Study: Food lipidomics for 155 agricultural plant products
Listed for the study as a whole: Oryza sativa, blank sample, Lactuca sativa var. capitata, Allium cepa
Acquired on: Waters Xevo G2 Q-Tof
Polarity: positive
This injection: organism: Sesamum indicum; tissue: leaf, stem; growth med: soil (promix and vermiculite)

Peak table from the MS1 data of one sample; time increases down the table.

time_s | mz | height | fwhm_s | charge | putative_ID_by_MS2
21 | 202.125 | 3.1e3 | 5 | - |
21 | 197.118 | 2.5e3 | 7 | - |
21 | 259.085 | 2.4e3 | 10 | - |
21 | 573.253 | 2.3e3 | 9 | - |
22 | 345.096 | 1.0e4 | 10 | 1 |
23 | 359.113 | 4.3e4 | 7 | 1 | C19H19O7+
23 | 668.432 | 1.6e3 | 10 | 1 |
27 | 181.124 | 3.8e3 | 8 | 1 |
28 | 199.135 | 1.8e3 | 8 | - |
28 | 315.087 | 3.0e3 | 9 | 1 |
33 | 329.102 | 1.6e4 | 8 | 1 |
37 | 225.198 | 2.9e3 | 9 | - |
41 | 213.150 | 3.2e3 | 8 | - |
41 | 181.123 | 2.2e3 | 8 | - |
47 | 269.202 | 2.5e3 | 6 | - |
47 | 267.186 | 6.5e3 | 6 | - |
48 | 227.065 | 1.9e3 | 7 | - |
48 | 268.192 | 3.3e3 | 5 | - |
52 | 506.384 | 5.2e3 | 12 | 1 |
54 | 227.165 | 1.6e4 | 8 | 1 |
54 | 181.124 | 6.0e3 | 8 | 1 |
58 | 507.384 | 2.0e3 | 6 | 1 |
60 | 452.321 | 3.1e3 | 7 | - |
61 | 472.347 | 1.9e3 | 2 | 1 |
62 | 511.339 | 1.9e3 | 15 | - |
62 | 471.346 | 5.4e3 | 9 | 1 |
63 | 453.335 | 8.6e3 | 17 | - |
64 | 489.357 | 4.9e3 | 10 | 1 |
64 | 454.339 | 3.1e3 | 17 | 1 |
68 | 600.411 | 2.6e3 | 7 | - |
69 | 599.407 | 4.6e3 | 15 | - |
75 | 105.002 | 1.9e3 | 6 | - |
75 | 309.119 | 4.8e3 | 6 | - |
75 | 600.410 | 1.6e3 | 12 | - |
77 | 453.336 | 4.5e3 | 7 | 1 |
77 | 471.347 | 1.6e3 | 7 | - |
78 | 489.357 | 2.9e3 | 5 | 1 |
78 | 149.024 | 4.6e3 | 6 | - |
78 | 316.284 | 3.6e3 | 5 | - |
80 | 281.165 | 7.6e3 | 6 | 1 |
90 | 410.275 | 1.7e3 | 5 | 1 |
91 | 318.300 | 7.9e3 | 5 | 1 |
92 | 409.272 | 5.5e3 | 5 | 1 |
92 | 267.186 | 1.6e3 | 6 | - |
94 | 268.192 | 2.0e3 | 3 | - |
96 | 520.336 | 2.0e3 | 2 | 1 |
96 | 353.269 | 1.8e3 | 8 | 1 |
97 | 520.341 | 1.6e3 | 3 | - |
99 | 403.231 | 1.7e3 | 3 | - |
103 | 473.362 | 5.7e3 | 5 | 1 |
103 | 455.351 | 4.0e3 | 6 | 1 |
103 | 520.338 | 3.5e3 | 5 | - |
103 | 409.274 | 2.8e3 | 5 | 1 |
103 | 674.440 | 2.7e3 | 4 | 1 |
103 | 409.345 | 2.2e3 | 4 | - |
104 | 490.388 | 5.3e3 | 5 | - |
104 | 495.342 | 2.7e3 | 6 | - |
104 | 437.341 | 1.9e3 | 6 | 1 |
107 | 784.478 | 1.6e3 | 5 | 1 |
107 | 325.234 | 1.6e3 | 4 | 1 |
107 | 672.422 | 2.3e3 | 5 | 1 |
107 | 274.160 | 1.7e3 | 3 | - |
107 | 1009.799 | 2.2e3 | 5 | 1 |
107 | 1009.547 | 2.2e3 | 4 | 2 |
108 | 504.323 | 1.1e4 | 4 | 1 |
108 | 545.350 | 2.9e3 | 4 | - |
109 | 487.297 | 5.8e3 | 4 | 1 |
109 | 518.337 | 2.5e3 | 4 | 1 |
110 | 228.233 | 4.0e3 | 3 | - |
114 | 740.459 | 2.1e3 | 8 | 1 |
114 | 1005.544 | 1.9e3 | 3 | 2 |
114 | 1005.801 | 2.2e3 | 4 | 1 |
116 | 496.340 | 4.0e3 | 5 | 1 |
118 | 676.456 | 2.0e3 | 4 | 1 |
119 | 601.426 | 1.6e3 | 12 | - |
119 | 393.278 | 2.4e3 | 4 | - |
120 | 353.269 | 5.1e3 | 4 | - |
120 | 261.221 | 1.9e3 | 4 | - |
120 | 702.469 | 3.6e3 | 4 | 1 |
120 | 274.159 | 2.0e3 | 3 | 1 |
121 | 375.271 | 1.8e3 | 2 | - |
122 | 619.433 | 1.0e4 | 4 | 1 |
122 | 618.426 | 8.2e3 | 4 | - |
124 | 674.438 | 3.3e3 | 7 | 1 |
125 | 812.503 | 3.1e3 | 5 | 1 |
125 | 584.344 | 2.0e3 | 4 | 1 |
125 | 478.335 | 1.8e3 | 4 | 1 |
126 | 798.491 | 5.0e3 | 5 | 1 |
127 | 548.342 | 2.2e3 | 3 | - |
127 | 353.267 | 1.6e3 | 3 | - |
127 | 534.326 | 2.0e4 | 4 | 1 |
127 | 700.455 | 5.4e3 | 7 | 1 |
127 | 517.297 | 3.0e3 | 4 | 1 |
127 | 539.283 | 3.0e3 | 4 | - |
127 | 203.054 | 2.3e3 | 4 | - |
127 | 285.221 | 1.7e3 | 5 | 1 |
129 | 443.298 | 3.0e3 | 7 | - |
130 | 219.210 | 2.4e3 | 3 | - |
130 | 566.381 | 1.3e5 | 5 | 1 |
130 | 383.314 | 3.7e3 | 5 | 1 |
130 | 1184.554 | 3.6e3 | 6 | 1 |
133 | 786.495 | 1.6e3 | 3 | - |
134 | 704.486 | 7.0e3 | 7 | 1 |
134 | 570.399 | 6.7e3 | 6 | 1 |
134 | 560.342 | 5.8e3 | 5 | - |
134 | 472.327 | 2.9e3 | 7 | 1 |
137 | 315.252 | 3.6e4 | 6 | - |
137 | 203.055 | 3.2e4 | 8 | 1 |
137 | 503.321 | 1.2e4 | 10 | 1 |
137 | 814.520 | 6.9e3 | 8 | - |
137 | 662.439 | 5.5e3 | 8 | - |
137 | 534.364 | 4.1e3 | 14 | 1 |
137 | 263.236 | 2.9e3 | 6 | - |
137 | 399.309 | 1.8e3 | 12 | - |
137 | 562.397 | 1.7e3 | 13 | - |
139 | 525.304 | 1.3e4 | 12 | 1 |
139 | 800.506 | 6.7e3 | 9 | - |
139 | 562.389 | 3.0e3 | 11 | 1 |
141 | 520.347 | 1.3e5 | 10 | 1 |
141 | 548.343 | 4.4e4 | 10 | - |
141 | 485.310 | 4.1e4 | 8 | 1 |
141 | 525.301 | 1.8e4 | 11 | 1 |
141 | 702.471 | 1.5e4 | 8 | - |
141 | 1027.620 | 1.1e4 | 11 | 1 |
141 | 439.357 | 1.0e4 | 6 | - |
141 | 561.372 | 5.1e3 | 11 | - |
141 | 1022.661 | 4.9e3 | 11 | - |
141 | 800.512 | 4.7e3 | 11 | - |
141 | 541.278 | 3.2e3 | 12 | 1 |
141 | 720.479 | 1.8e3 | 10 | - |
143 | 425.288 | 5.5e4 | 8 | 1 |
143 | 357.299 | 1.7e4 | 7 | - |
143 | 826.523 | 1.3e4 | 10 | 1 |
143 | 256.263 | 1.0e4 | 6 | - |
143 | 660.422 | 3.8e3 | 7 | - |
143 | 738.479 | 2.2e3 | 7 | - |
143 | 721.443 | 1.8e3 | 7 | - |
146 | 784.475 | 1.2e4 | 5 | 1 |
146 | 680.486 | 5.3e3 | 5 | - |
147 | 566.390 | 3.2e3 | 16 | - |
148 | 1154.334 | 1.0e4 | 4 | 3 |
148 | 638.439 | 6.5e3 | 7 | - |
148 | 790.521 | 4.4e3 | 10 | 1 |
148 | 814.522 | 2.8e3 | 6 | 1 |
153 | 562.358 | 2.1e6 | 9 | 1 | C28H52NO10+
153 | 545.331 | 2.7e5 | 9 | 1 | C28H49O10+
153 | 1106.685 | 1.2e5 | 9 | 1 | C56H100NO20+
153 | 203.055 | 1.2e5 | 9 | 1 |
153 | 381.299 | 1.1e5 | 9 | 1 |
153 | 485.310 | 3.8e4 | 9 | 1 |
153 | 425.289 | 3.7e4 | 7 | 1 |
153 | 600.416 | 3.3e4 | 22 | - |
153 | 603.385 | 2.7e4 | 9 | 1 |
153 | 265.252 | 2.4e4 | 9 | 1 |
153 | 1111.640 | 2.2e4 | 9 | 1 |
153 | 441.320 | 2.0e4 | 9 | - |
153 | 562.619 | 1.2e4 | 9 | - |
153 | 567.313 | 1.2e4 | 12 | - |
153 | 385.331 | 9.7e3 | 9 | - |
153 | 562.669 | 6.5e3 | 9 | - |
153 | 583.288 | 3.3e3 | 14 | 1 |
153 | 1143.579 | 2.4e3 | 9 | - |
153 | 632.395 | 1.6e3 | 14 | 1 |
155 | 636.424 | 8.7e3 | 8 | - |
155 | 590.390 | 4.9e3 | 20 | - |
155 | 599.411 | 2.7e3 | 21 | - |
157 | 339.289 | 6.0e4 | 8 | 1 |
157 | 434.346 | 1.9e4 | 8 | 1 |
157 | 828.538 | 1.8e4 | 8 | 1 |
157 | 399.310 | 1.5e4 | 10 | 1 |
157 | 678.464 | 5.8e3 | 14 | - |
157 | 840.547 | 4.2e3 | 13 | - |
157 | 824.555 | 3.2e3 | 13 | - |
157 | 1077.238 | 2.0e3 | 12 | - |
159 | 567.415 | 1.7e3 | 25 | - |
161 | 576.373 | 1.1e5 | 6 | 1 | C29H54NO10+
161 | 559.347 | 1.5e4 | 6 | - |
161 | 618.413 | 4.1e3 | 10 | - |
161 | 582.333 | 1.7e3 | 10 | - |
163 | 601.423 | 1.8e5 | 8 | 1 | C40H57O4+
163 | 583.414 | 1.8e4 | 10 | 1 |
163 | 1071.895 | 5.1e3 | 8 | - |
165 | 804.535 | 1.4e4 | 8 | - |
165 | 548.377 | 8.6e3 | 10 | - |
165 | 843.558 | 4.4e3 | 9 | - |
165 | 453.318 | 2.1e3 | 10 | - |
167 | 476.356 | 2.7e5 | 8 | 1 | C25H50NO7+
167 | 381.298 | 2.6e5 | 8 | 1 |
167 | 441.319 | 9.8e4 | 8 | 1 |
167 | 762.490 | 2.9e4 | 6 | 1 |
167 | 284.294 | 1.5e4 | 8 | - |
167 | 800.507 | 1.3e4 | 7 | 1 |
167 | 481.311 | 1.1e4 | 6 | 1 |
167 | 518.400 | 8.9e3 | 8 | 1 |
167 | 459.331 | 7.9e3 | 8 | - |
167 | 517.383 | 7.7e3 | 8 | - |
167 | 265.252 | 7.0e3 | 11 | - |
167 | 117.055 | 3.7e3 | 8 | - |
167 | 505.386 | 2.3e3 | 13 | - |
169 | 822.561 | 1.6e3 | 14 | - |
171 | 228.197 | 2.5e3 | 6 | - |
171 | 1072.226 | 1.9e3 | 6 | - |
172 | 433.796 | 2.4e3 | 9 | - |
172 | 283.259 | 1.8e3 | 12 | - |
173 | 848.576 | 4.8e3 | 7 | 1 |
175 | 590.387 | 3.5e5 | 7 | 1 |
175 | 573.361 | 3.9e4 | 7 | - |
175 | 1162.744 | 1.6e4 | 6 | - |
175 | 203.055 | 1.4e4 | 6 | - |
175 | 409.330 | 1.2e4 | 6 | - |
175 | 631.415 | 1.1e4 | 7 | - |
175 | 632.427 | 8.7e3 | 7 | 1 |
175 | 595.343 | 8.0e3 | 8 | 1 |
175 | 818.549 | 7.4e3 | 7 | 1 |
175 | 513.342 | 4.6e3 | 7 | - |
175 | 453.318 | 3.9e3 | 7 | - |
175 | 611.318 | 2.0e3 | 7 | 1 |
175 | 469.349 | 1.8e3 | 8 | - |
177 | 776.506 | 2.4e4 | 7 | 1 |
177 | 824.551 | 1.0e4 | 7 | - |
177 | 395.314 | 5.6e3 | 9 | 1 |
177 | 618.419 | 3.6e3 | 8 | - |
177 | 491.375 | 2.1e3 | 12 | - |
177 | 706.486 | 1.9e3 | 11 | - |
177 | 660.427 | 1.8e3 | 9 | - |
177 | 575.372 | 1.7e3 | 8 | - |
179 | 518.369 | 1.7e4 | 6 | 1 |
179 | 806.536 | 5.8e3 | 9 | 1 |
179 | 611.467 | 4.8e3 | 8 | 1 |
179 | 789.513 | 3.3e3 | 5 | - |
179 | 159.067 | 2.6e3 | 6 | - |
179 | 774.519 | 2.6e3 | 8 | - |
179 | 813.506 | 2.2e3 | 7 | 1 |
179 | 844.564 | 2.0e3 | 11 | 1 |
179 | 609.449 | 1.9e3 | 5 | - |
181 | 462.380 | 4.9e3 | 8 | 1 |
181 | 368.324 | 2.7e3 | 5 | - |
183 | 600.416 | 2.7e4 | 8 | - |
183 | 601.422 | 5.0e4 | 9 | 1 |
183 | 850.593 | 7.6e3 | 7 | 1 |
183 | 434.805 | 3.4e3 | 11 | 2 |
183 | 599.410 | 2.3e3 | 11 | - |
185 | 604.406 | 1.2e4 | 6 | 1 |
185 | 599.420 | 2.5e3 | 10 | - |
186 | 584.419 | 8.4e3 | 11 | - |
186 | 808.550 | 7.0e3 | 12 | 1 |
187 | 391.284 | 4.2e4 | 6 | 1 |
187 | 585.428 | 1.5e4 | 10 | 1 |
187 | 149.024 | 1.4e4 | 6 | 1 |
187 | 167.035 | 7.1e3 | 6 | - |
187 | 279.160 | 6.6e3 | 6 | 1 |
187 | 450.359 | 2.2e3 | 9 | - |
187 | 209.083 | 1.8e3 | 8 | - |
187 | 832.571 | 1.8e3 | 10 | 1 |
187 | 798.568 | 1.7e3 | 13 | - |
188 | 790.526 | 3.0e3 | 11 | - |
190 | 504.389 | 4.4e4 | 8 | 1 |
190 | 409.331 | 2.5e4 | 7 | 1 |
190 | 469.351 | 1.2e4 | 8 | 1 |
190 | 509.344 | 2.9e3 | 6 | - |
192 | 806.529 | 2.8e3 | 13 | 1 |
192 | 848.579 | 2.8e3 | 13 | - |
192 | 800.548 | 2.3e3 | 7 | 1 |
192 | 583.420 | 2.3e3 | 7 | - |
192 | 424.788 | 2.0e3 | 14 | - |
192 | 796.544 | 1.7e3 | 7 | - |
192 | 810.552 | 1.6e3 | 20 | - |
193 | 856.521 | 8.2e4 | 5 | 1 |
193 | 784.547 | 1.8e4 | 6 | 1 |
193 | 826.591 | 1.1e4 | 6 | 1 |
193 | 422.807 | 2.5e3 | 7 | 1 |
193 | 430.805 | 2.2e3 | 9 | - |
193 | 401.781 | 1.8e3 | 6 | - |
195 | 846.583 | 1.9e3 | 7 | 1 |
196 | 383.367 | 1.2e4 | 5 | 1 |
196 | 580.457 | 6.1e3 | 5 | - |
196 | 927.588 | 3.3e3 | 5 | - |
196 | 804.540 | 2.5e3 | 6 | - |
196 | 660.469 | 1.7e3 | 8 | - |
197 | 618.420 | 1.7e4 | 6 | 1 |
198 | 395.367 | 5.0e3 | 4 | 1 |
198 | 592.457 | 3.8e3 | 3 | 1 |
198 | 832.522 | 2.6e3 | 4 | - |
199 | 738.506 | 6.0e3 | 5 | 1 |
201 | 338.342 | 2.8e4 | 5 | 1 |
201 | 850.594 | 6.8e3 | 7 | - |
201 | 425.799 | 4.2e3 | 7 | 1 |
201 | 818.551 | 2.4e3 | 10 | - |
201 | 840.537 | 2.3e3 | 10 | 1 |
202 | 808.546 | 6.4e3 | 8 | 1 |
202 | 852.601 | 1.9e3 | 22 | - |
202 | 404.776 | 1.6e3 | 6 | 2 |
204 | 397.382 | 3.7e4 | 6 | 1 |
204 | 858.536 | 3.4e4 | 7 | 1 |
204 | 594.471 | 2.3e4 | 6 | 1 |
204 | 941.600 | 1.0e4 | 4 | - |
204 | 952.592 | 1.6e3 | 11 | - |
207 | 175.148 | 2.9e3 | 5 | - |
209 | 551.422 | 2.2e5 | 7 | 1 |
209 | 568.425 | 4.6e4 | 9 | - |
209 | 569.431 | 3.6e4 | 7 | 1 |
209 | 567.418 | 1.1e4 | 31 | - |
209 | 570.431 | 1.0e4 | 15 | 1 |
209 | 345.257 | 3.6e3 | 7 | - |
209 | 614.426 | 3.6e3 | 7 | - |
209 | 429.315 | 1.9e3 | 5 | - |
209 | 627.473 | 1.9e3 | 9 | - |
209 | 827.592 | 1.9e3 | 20 | - |
210 | 834.536 | 1.2e5 | 6 | 1 |
210 | 764.527 | 2.3e4 | 7 | 1 |
210 | 724.489 | 1.0e4 | 7 | - |
210 | 837.544 | 7.4e3 | 6 | 1 |
210 | 784.547 | 4.8e3 | 14 | - |
210 | 550.411 | 1.8e3 | 9 | - |
212 | 956.616 | 1.6e5 | 8 | - |
212 | 614.483 | 1.8e4 | 9 | - |
212 | 851.546 | 5.8e3 | 8 | - |
215 | 760.509 | 3.1e4 | 6 | - |
215 | 571.470 | 2.1e4 | 6 | - |
215 | 377.284 | 3.9e3 | 8 | - |
215 | 832.567 | 2.2e3 | 11 | - |
215 | 788.533 | 1.9e3 | 6 | - |
217 | 778.535 | 4.6e5 | 9 | 1 | C44H76NO8P [M+H]+
217 | 781.546 | 1.3e4 | 7 | - |
217 | 1523.030 | 6.9e3 | 9 | - |
217 | 740.519 | 5.8e3 | 16 | 1 |
217 | 1525.033 | 2.8e3 | 7 | - |
217 | 811.536 | 1.9e3 | 9 | - |
219 | 736.487 | 4.7e4 | 7 | - | PE 36:6, C41H70NO8P [M+H]+
219 | 745.498 | 2.8e4 | 9 | 1 | C40H73O10P [M+H]+
219 | 574.489 | 1.6e4 | 9 | - |
219 | 766.535 | 9.4e3 | 15 | - |
219 | 1487.010 | 4.3e3 | 7 | - |
221 | 726.505 | 3.0e4 | 9 | - |
221 | 568.427 | 2.1e4 | 7 | 1 |
221 | 837.551 | 1.0e4 | 11 | - |
221 | 597.485 | 7.3e3 | 11 | - |
221 | 790.544 | 6.3e3 | 11 | 1 |
223 | 430.375 | 7.9e4 | 8 | - |
223 | 551.423 | 5.4e4 | 9 | 1 |
223 | 754.535 | 2.2e4 | 9 | - |
223 | 575.499 | 1.9e4 | 16 | - |
223 | 958.633 | 1.2e4 | 7 | - |
223 | 700.488 | 3.4e3 | 6 | - |
223 | 848.571 | 2.9e3 | 11 | - |
223 | 549.406 | 1.8e3 | 11 | - |
223 | 798.563 | 1.6e3 | 13 | - |
225 | 553.437 | 2.1e3 | 13 | - |
228 | 792.559 | 2.2e6 | 9 | 1 |
228 | 613.481 | 3.0e5 | 9 | 1 |
228 | 335.258 | 2.7e4 | 9 | - |
228 | 595.471 | 1.9e4 | 8 | - |
228 | 776.536 | 1.5e4 | 13 | 1 |
228 | 833.586 | 1.4e4 | 9 | - |
228 | 796.573 | 1.2e4 | 9 | - |
228 | 862.570 | 1.1e4 | 6 | - |
228 | 1556.084 | 9.6e3 | 11 | - |
228 | 337.273 | 6.3e3 | 11 | - |
228 | 333.244 | 5.8e3 | 11 | - |
228 | 758.526 | 5.5e3 | 6 | - |
230 | 780.550 | 4.4e5 | 11 | 1 | C44H78NO8P [M+H]+
230 | 812.552 | 2.5e4 | 9 | - |
230 | 702.505 | 2.4e4 | 9 | 1 |
230 | 764.540 | 2.0e4 | 7 | 1 |
230 | 1513.033 | 1.8e4 | 6 | 1 |
230 | 1465.025 | 1.3e4 | 9 | - |
230 | 783.561 | 1.3e4 | 16 | 1 |
230 | 747.514 | 1.2e4 | 11 | 1 |
230 | 576.506 | 8.4e3 | 13 | - |
230 | 685.478 | 5.9e3 | 7 | - |
230 | 864.571 | 2.1e3 | 17 | - |
232 | 932.627 | 5.0e5 | 9 | 1 |
232 | 549.485 | 7.1e4 | 7 | - |
232 | 768.556 | 4.2e4 | 19 | 1 |
232 | 721.498 | 3.1e4 | 7 | - |
232 | 728.518 | 1.7e4 | 9 | 1 |
232 | 1491.041 | 7.7e3 | 9 | 1 |
232 | 1467.031 | 5.8e3 | 13 | 1 |
232 | 599.503 | 3.9e3 | 9 | - |
232 | 313.274 | 2.9e3 | 7 | - |
232 | 1461.002 | 2.5e3 | 15 | 1 |
234 | 958.644 | 3.8e4 | 9 | 1 |
234 | 806.568 | 1.4e4 | 9 | 1 |
234 | 850.589 | 4.5e3 | 11 | 1 |
234 | 445.368 | 3.8e3 | 32 | - |
234 | 425.799 | 3.2e3 | 11 | 2 |
236 | 756.550 | 1.2e6 | 8 | 1 | C42H78NO8P [M+H]+
236 | 551.501 | 1.2e5 | 6 | 1 |
236 | 723.514 | 5.2e4 | 6 | 1 |
236 | 1479.062 | 4.4e4 | 6 | - |
236 | 1514.105 | 1.2e4 | 6 | - |
236 | 1503.060 | 4.0e3 | 13 | - |
236 | 808.552 | 3.9e3 | 15 | - |
236 | 814.602 | 3.0e3 | 13 | - |
236 | 1441.023 | 2.8e3 | 11 | - |
236 | 334.268 | 2.3e3 | 11 | - |
238 | 714.504 | 2.2e5 | 6 | 1 | PE 34:3, C39H72NO8P [M+H]+
238 | 795.579 | 8.7e4 | 6 | 1 |
238 | 1538.111 | 2.1e4 | 6 | 1 |
238 | 616.500 | 1.2e4 | 6 | - |
